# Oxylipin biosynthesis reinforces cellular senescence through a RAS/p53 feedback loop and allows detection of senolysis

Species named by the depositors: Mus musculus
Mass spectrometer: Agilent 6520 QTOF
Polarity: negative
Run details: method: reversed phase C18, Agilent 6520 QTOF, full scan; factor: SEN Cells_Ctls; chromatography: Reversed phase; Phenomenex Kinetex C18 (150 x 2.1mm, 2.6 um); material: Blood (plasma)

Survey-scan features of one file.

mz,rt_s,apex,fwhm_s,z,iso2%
215.128,1540,1.5e3,10,-,-
523.399,1540,1.4e3,9,-,-
488.399,1540,1.4e3,12,-,-
669.458,1540,1.3e3,8,-,-
481.382,1540,1.1e3,7,-,-
776.554,1540,1.0e3,31,-,-
969.647,1540,8.3e2,6,-,-
843.520,1541,2.0e3,15,-,-
181.155,1541,1.2e3,14,-,-
565.444,1541,9.8e2,6,-,-
804.569,1541,9.0e2,7,-,-
173.079,1541,8.2e2,10,-,-
195.133,1542,1.9e3,9,-,-
110.988,1542,1.6e3,8,-,-
509.420,1542,1.3e3,10,-,-
453.332,1542,1.0e3,8,-,-
325.228,1543,2.0e3,18,-,-
725.530,1543,1.7e3,15,-,-
653.477,1543,1.7e3,6,-,-
797.524,1543,1.5e3,7,-,-
441.314,1543,1.4e3,9,-,-
895.611,1543,9.5e2,12,-,-
385.306,1543,8.5e2,15,-,-
593.496,1544,1.4e3,24,-,-
503.360,1544,1.4e3,6,-,-
591.493,1544,1.3e3,13,-,-
183.065,1545,1.3e3,9,-,-
295.224,1545,1.2e3,12,-,-
147.068,1545,9.9e2,13,-,-
313.223,1545,8.6e2,6,-,-
493.401,1546,1.7e3,12,-,-
769.540,1546,1.5e3,9,-,-
527.359,1546,1.4e3,18,-,-
498.917,1546,1.4e3,11,-,-
273.138,1546,1.3e3,13,-,-
982.174,1546,1.3e3,39,-,-
681.480,1546,1.3e3,11,-,-
460.327,1546,1.2e3,18,-,-
913.602,1546,1.1e3,10,-,-
1090.835,1546,1.1e3,39,-,-
853.610,1546,1.1e3,8,-,-
927.616,1546,1.0e3,15,-,-
1125.821,1546,7.6e2,9,-,-
535.431,1547,1.1e3,11,-,-
153.057,1547,9.9e2,14,-,-
351.254,1547,7.9e2,10,-,-
125.095,1548,1.8e3,106,-,-
174.968,1548,1.7e3,15,-,-
185.081,1548,1.0e3,8,-,-
796.570,1548,9.1e2,9,-,-
687.521,1548,8.9e2,10,-,-
651.507,1548,8.2e2,11,-,-
241.147,1549,1.6e3,6,-,-
623.486,1549,1.5e3,18,-,-
321.176,1549,1.3e3,22,-,-
443.337,1549,1.1e3,8,-,-
1040.796,1549,1.1e3,12,-,-
445.347,1549,9.8e2,13,-,-
754.523,1549,9.5e2,9,-,-
155.105,1550,2.1e3,39,-,-
159.068,1550,1.9e3,59,-,-
509.410,1550,1.3e3,6,-,-
579.480,1550,1.3e3,17,-,-
121.065,1550,1.2e3,59,-,-
439.332,1550,1.2e3,8,-,-
477.380,1550,9.7e2,9,-,-
537.429,1550,9.0e2,9,-,-
1091.834,1550,8.8e2,10,-,-
169.156,1550,8.8e2,18,-,-
700.555,1551,1.5e3,45,-,-
519.423,1551,8.5e2,10,-,-
625.479,1552,1.7e3,25,-,-
371.212,1552,1.3e3,14,-,-
870.597,1552,1.3e3,19,-,-
983.812,1552,1.2e3,22,-,-
735.558,1552,1.1e3,18,-,-
776.570,1552,1.0e3,15,-,-
838.570,1552,1.0e3,22,-,-
981.639,1552,1.0e3,10,-,-
738.533,1552,9.7e2,12,-,-
171.066,1553,1.6e3,19,-,-
1014.813,1553,1.4e3,10,1,-
621.487,1553,1.2e3,8,-,-
637.495,1553,1.1e3,6,-,-
721.543,1553,1.0e3,4,-,-
556.001,1553,8.9e2,65,-,-
686.531,1554,2.3e3,31,-,-
190.944,1554,1.6e3,73,-,-
137.060,1554,1.6e3,103,-,-
89.025,1554,1.4e3,14,-,-
193.120,1554,1.3e3,15,-,-
304.235,1554,1.2e3,45,-,-
327.234,1554,1.2e3,30,-,-
633.508,1554,8.8e2,11,-,-
193.155,1554,8.0e2,26,-,-
724.525,1555,2.3e3,92,-,-
1016.818,1555,2.2e3,36,1,-
555.379,1555,1.8e3,15,-,-
204.969,1555,1.7e3,55,-,-
839.568,1555,1.5e3,10,-,-
